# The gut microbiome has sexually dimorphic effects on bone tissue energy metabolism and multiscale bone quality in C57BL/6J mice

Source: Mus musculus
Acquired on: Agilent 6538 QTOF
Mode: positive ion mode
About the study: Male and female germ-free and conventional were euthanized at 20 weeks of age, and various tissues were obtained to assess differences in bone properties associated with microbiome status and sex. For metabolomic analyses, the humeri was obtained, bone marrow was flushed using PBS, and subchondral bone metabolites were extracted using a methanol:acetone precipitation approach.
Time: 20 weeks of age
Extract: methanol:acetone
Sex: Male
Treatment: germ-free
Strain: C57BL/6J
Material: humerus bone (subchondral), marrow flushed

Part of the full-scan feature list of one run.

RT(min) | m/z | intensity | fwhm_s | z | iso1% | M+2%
6.71 | 803.487 | 4.4e3 | 5 | - | - | -
6.73 | 579.838 | 5.7e3 | 5 | - | - | -
6.73 | 308.096 | 4.9e3 | 8 | - | - | -
6.73 | 124.994 | 3.4e3 | 34 | - | - | -
6.75 | 276.094 | 6.0e3 | 10 | - | - | -
6.75 | 139.100 | 4.7e3 | 30 | - | - | -
6.80 | 162.123 | 2.9e3 | 97 | - | - | -
6.80 | 126.089 | 2.7e3 | 12 | - | - | -
6.82 | 278.074 | 6.0e3 | 22 | - | - | -
6.82 | 580.348 | 4.8e3 | 7 | - | - | -
6.84 | 782.559 | 2.4e3 | 8 | - | - | -
6.86 | 203.145 | 5.8e3 | 31 | - | - | -
6.91 | 128.960 | 4.8e3 | 93 | - | - | -
6.93 | 601.850 | 5.4e3 | 5 | - | - | -
6.93 | 612.312 | 4.4e3 | 7 | - | - | -
6.93 | 305.154 | 2.2e3 | 10 | - | - | -
6.96 | 126.997 | 2.7e3 | 40 | - | - | -
6.98 | 280.649 | 6.3e3 | 5 | - | - | -
7.00 | 116.069 | 4.6e3 | 42 | - | - | -
7.00 | 110.005 | 4.5e3 | 63 | - | - | -
7.00 | 280.073 | 2.6e3 | 8 | - | - | -
7.02 | 239.234 | 7.7e3 | 5 | - | - | -
7.02 | 580.281 | 7.3e3 | 10 | - | - | -
7.02 | 596.257 | 6.0e3 | 7 | - | - | -
7.02 | 586.228 | 5.5e3 | 7 | - | - | -
7.02 | 316.021 | 4.7e3 | 5 | - | - | -
7.02 | 237.987 | 4.5e3 | 10 | - | - | -
7.02 | 112.987 | 3.4e3 | 11 | - | - | -
7.02 | 116.947 | 3.0e3 | 60 | - | - | -
7.02 | 122.903 | 2.6e3 | 44 | - | - | -
7.05 | 148.529 | 7.9e3 | 12 | - | - | -
7.05 | 111.510 | 6.8e3 | 11 | - | - | -
7.05 | 459.241 | 5.2e3 | 5 | - | - | -
7.05 | 478.320 | 4.1e3 | 7 | - | - | -
7.07 | 217.103 | 4.4e3 | 14 | - | - | -
7.07 | 120.078 | 3.9e3 | 74 | - | - | -
7.07 | 124.241 | 1.8e3 | 12 | - | - | -
7.11 | 468.303 | 7.2e3 | 7 | - | - | -
7.11 | 274.669 | 3.1e3 | 5 | - | - | -
7.14 | 220.100 | 6.4e3 | 27 | - | - | -
7.14 | 623.864 | 4.2e3 | 5 | - | - | -
7.14 | 141.933 | 3.2e3 | 116 | - | - | -
7.14 | 124.202 | 2.0e3 | 10 | - | - | -
7.16 | 506.353 | 7.8e3 | 5 | - | - | -
7.16 | 146.064 | 2.4e3 | 25 | - | - | -
7.18 | 137.962 | 7.8e3 | 207 | - | - | -
7.18 | 115.960 | 5.7e3 | 52 | - | - | -
7.18 | 124.183 | 2.1e3 | 16 | - | - | -
7.20 | 217.097 | 4.7e3 | 20 | - | - | -
7.20 | 139.984 | 2.2e3 | 10 | - | - | -
7.23 | 113.939 | 4.3e3 | 15 | - | - | -
7.23 | 133.964 | 2.6e3 | 54 | - | - | -
7.23 | 126.089 | 2.0e3 | 25 | - | - | -
7.25 | 141.953 | 6.7e3 | 102 | - | - | -
7.27 | 114.955 | 6.9e3 | 180 | - | - | -
7.27 | 305.154 | 2.3e3 | 10 | - | - | -
7.27 | 101.114 | 2.0e3 | 15 | - | - | -
7.30 | 236.076 | 2.0e3 | 18 | - | - | -
7.32 | 160.947 | 2.6e3 | 42 | - | - | -
7.34 | 178.884 | 3.6e3 | 75 | - | - | -
7.34 | 111.965 | 2.0e3 | 29 | - | - | -
7.36 | 214.136 | 2.1e3 | 19 | - | - | -
7.36 | 101.990 | 2.1e3 | 385 | - | - | -
7.39 | 204.884 | 6.5e3 | 106 | - | - | -
7.39 | 226.152 | 2.8e3 | 42 | - | - | -
7.39 | 123.054 | 2.1e3 | 18 | - | - | -
7.41 | 198.121 | 3.5e3 | 44 | - | - | -
7.41 | 117.957 | 2.1e3 | 12 | - | - | -
7.41 | 144.923 | 1.7e3 | 16 | - | - | -
7.41 | 206.885 | 1.7e3 | 20 | - | - | -
7.43 | 111.943 | 6.4e3 | 10 | - | - | -
7.43 | 256.902 | 2.3e3 | 131 | - | - | -
7.45 | 123.007 | 2.3e3 | 221 | - | - | -
7.45 | 232.886 | 2.1e3 | 93 | - | - | -
7.45 | 288.918 | 2.1e3 | 19 | - | - | -
7.48 | 147.087 | 6.6e3 | 293 | - | - | -
7.48 | 272.873 | 1.7e3 | 22 | - | - | -
7.50 | 120.964 | 6.1e3 | 53 | - | - | -
7.50 | 221.874 | 2.4e3 | 59 | - | - | -
7.50 | 124.287 | 1.6e3 | 25 | - | - | -
7.50 | 124.318 | 1.3e3 | 10 | - | - | -
7.52 | 670.365 | 5.4e3 | 8 | - | - | -
7.52 | 256.902 | 2.3e3 | 131 | - | - | -
7.52 | 318.871 | 2.2e3 | 90 | - | - | -
7.55 | 142.974 | 5.3e3 | 142 | - | - | -
7.55 | 124.191 | 1.6e3 | 20 | - | - | -
7.57 | 111.940 | 7.3e3 | 69 | - | - | -
7.57 | 110.941 | 4.4e3 | 199 | - | - | -
7.57 | 147.108 | 4.0e3 | 68 | - | - | -
7.57 | 220.854 | 3.8e3 | 7 | - | - | -
7.57 | 113.935 | 3.7e3 | 14 | - | - | -
7.57 | 185.058 | 2.8e3 | 29 | - | - | -
7.57 | 121.086 | 2.0e3 | 27 | - | - | -
7.57 | 121.964 | 1.5e3 | 10 | - | - | -
7.59 | 132.075 | 2.5e3 | 34 | - | - | -
7.59 | 282.902 | 1.7e3 | 11 | - | - | -
7.59 | 124.311 | 1.3e3 | 8 | - | - | -
7.61 | 143.995 | 5.9e3 | 110 | - | - | -
7.61 | 102.937 | 2.1e3 | 8 | - | - | -
7.61 | 248.893 | 1.9e3 | 38 | - | - | -
7.64 | 115.960 | 6.2e3 | 27 | - | - | -
7.64 | 191.072 | 3.6e3 | 53 | - | - | -
7.64 | 153.060 | 3.2e3 | 11 | - | - | -
7.64 | 197.886 | 3.0e3 | 19 | - | - | -
7.64 | 131.959 | 2.3e3 | 78 | - | - | -
7.64 | 124.237 | 1.8e3 | 11 | - | - | -
7.64 | 257.242 | 1.7e3 | 10 | - | - | -
7.64 | 262.918 | 1.7e3 | 27 | - | - | -
7.66 | 248.049 | 1.8e3 | 10 | - | - | -
7.66 | 124.256 | 1.7e3 | 10 | - | - | -
7.68 | 118.915 | 7.1e3 | 8 | - | - | -
7.68 | 197.891 | 2.7e3 | 41 | - | - | -
7.70 | 114.914 | 6.8e3 | 44 | - | - | -
7.70 | 115.975 | 6.5e3 | 185 | - | - | -
7.70 | 162.916 | 5.6e3 | 90 | - | - | -
7.70 | 692.378 | 4.1e3 | 7 | 2 | 81 | -
7.70 | 125.964 | 2.1e3 | 12 | - | - | -
7.73 | 217.103 | 4.9e3 | 41 | - | - | -
7.73 | 139.100 | 3.2e3 | 23 | - | - | -
7.73 | 212.100 | 2.9e3 | 54 | - | - | -
7.73 | 124.163 | 2.5e3 | 20 | - | - | -
7.73 | 305.154 | 2.2e3 | 34 | - | - | -
7.75 | 141.957 | 5.6e3 | 19 | - | - | -
7.75 | 205.905 | 5.6e3 | 42 | - | - | -
7.75 | 231.905 | 5.4e3 | 90 | - | - | -
7.75 | 111.073 | 4.0e3 | 38 | - | - | -
7.75 | 126.101 | 3.5e3 | 37 | - | - | -
7.77 | 156.074 | 8.5e3 | 52 | - | - | -
7.77 | 168.111 | 2.8e3 | 65 | - | - | -
7.77 | 126.997 | 1.6e3 | 14 | - | - | -
7.80 | 109.987 | 2.8e3 | 225 | - | - | -
7.84 | 295.188 | 1.9e3 | 34 | - | - | -
7.86 | 115.956 | 5.1e3 | 23 | - | - | -
7.86 | 113.939 | 4.0e3 | 16 | - | - | -
7.86 | 184.883 | 1.9e3 | 8 | - | - | -
7.89 | 217.097 | 4.2e3 | 10 | - | - | -
7.89 | 484.256 | 4.2e3 | 5 | - | - | -
7.89 | 222.854 | 1.7e3 | 10 | - | - | -
7.91 | 113.935 | 3.6e3 | 20 | - | - | -
7.91 | 220.860 | 3.4e3 | 29 | - | - | -
7.91 | 220.875 | 2.2e3 | 29 | - | - | -
7.93 | 120.964 | 6.4e3 | 72 | - | - | -
7.93 | 170.087 | 5.6e3 | 49 | - | - | -
7.93 | 714.896 | 2.0e3 | 5 | - | - | -
7.93 | 130.998 | 1.7e3 | 52 | - | - | -
7.95 | 140.915 | 3.6e3 | 71 | - | - | -
7.95 | 102.937 | 3.0e3 | 95 | - | - | -
7.95 | 121.086 | 2.1e3 | 31 | - | - | -
7.95 | 125.068 | 1.7e3 | 14 | - | - | -
7.95 | 111.962 | 1.5e3 | 11 | - | - | -
7.95 | 282.897 | 1.4e3 | 7 | - | - | -
7.98 | 245.013 | 4.8e3 | 30 | - | - | -
7.98 | 102.923 | 3.1e3 | 16 | - | - | -
7.98 | 136.906 | 1.9e3 | 14 | - | - | -
7.98 | 226.152 | 1.6e3 | 18 | - | - | -
7.98 | 124.353 | 1.2e3 | 14 | - | - | -
8.00 | 254.965 | 2.7e3 | 23 | - | - | -
8.00 | 117.957 | 2.1e3 | 27 | - | - | -
8.00 | 123.054 | 1.7e3 | 25 | - | - | -
8.00 | 322.946 | 1.7e3 | 19 | - | - | -
8.02 | 116.947 | 2.1e3 | 15 | - | - | -
8.02 | 338.919 | 1.9e3 | 12 | - | - | -
8.02 | 110.970 | 1.5e3 | 11 | - | - | -
8.04 | 223.030 | 3.0e3 | 31 | - | - | -
8.07 | 160.982 | 4.0e3 | 150 | - | - | -
8.07 | 124.160 | 2.5e3 | 74 | - | - | -
8.09 | 100.928 | 3.5e3 | 106 | - | - | -
8.09 | 736.906 | 2.2e3 | 5 | - | - | -
8.09 | 149.935 | 2.0e3 | 30 | - | - | -
8.11 | 125.984 | 3.5e3 | 89 | - | - | -
8.11 | 124.218 | 1.5e3 | 10 | - | - | -
8.11 | 123.027 | 1.2e3 | 22 | - | - | -
8.14 | 123.962 | 7.5e3 | 222 | - | - | -
8.18 | 161.977 | 2.0e3 | 12 | - | - | -
8.20 | 133.964 | 1.8e3 | 30 | - | - | -
8.23 | 139.100 | 2.9e3 | 18 | - | - | -
8.23 | 246.857 | 2.8e3 | 147 | - | - | -
8.23 | 198.121 | 1.4e3 | 11 | - | - | -
8.27 | 513.279 | 5.6e3 | 10 | 3 | 78 | -
8.29 | 116.970 | 2.5e3 | 101 | - | - | -
8.29 | 162.939 | 1.5e3 | 42 | - | - | -
8.29 | 241.877 | 1.3e3 | 7 | - | - | -
8.29 | 124.303 | 1.2e3 | 10 | - | - | -
8.32 | 126.097 | 2.1e3 | 15 | - | - | -
8.32 | 159.965 | 1.8e3 | 30 | - | - | -
8.32 | 221.874 | 1.6e3 | 15 | - | - | -
8.34 | 167.152 | 1.8e3 | 18 | - | - | -
8.34 | 222.854 | 1.4e3 | 10 | - | - | -
8.34 | 132.075 | 1.4e3 | 22 | - | - | -
8.34 | 122.141 | 1.4e3 | 31 | - | - | -
8.36 | 104.954 | 1.9e3 | 29 | - | - | -
8.36 | 220.932 | 1.7e3 | 35 | - | - | -
8.36 | 114.088 | 1.5e3 | 10 | - | - | -
8.39 | 120.968 | 5.8e3 | 22 | - | - | -
8.39 | 139.121 | 2.7e3 | 11 | - | - | -
8.39 | 124.191 | 1.5e3 | 25 | - | - | -
8.39 | 124.233 | 1.5e3 | 11 | - | - | -
8.41 | 120.907 | 2.9e3 | 31 | - | - | -
8.41 | 160.947 | 2.1e3 | 12 | - | - | -
8.41 | 110.956 | 1.9e3 | 16 | - | - | -
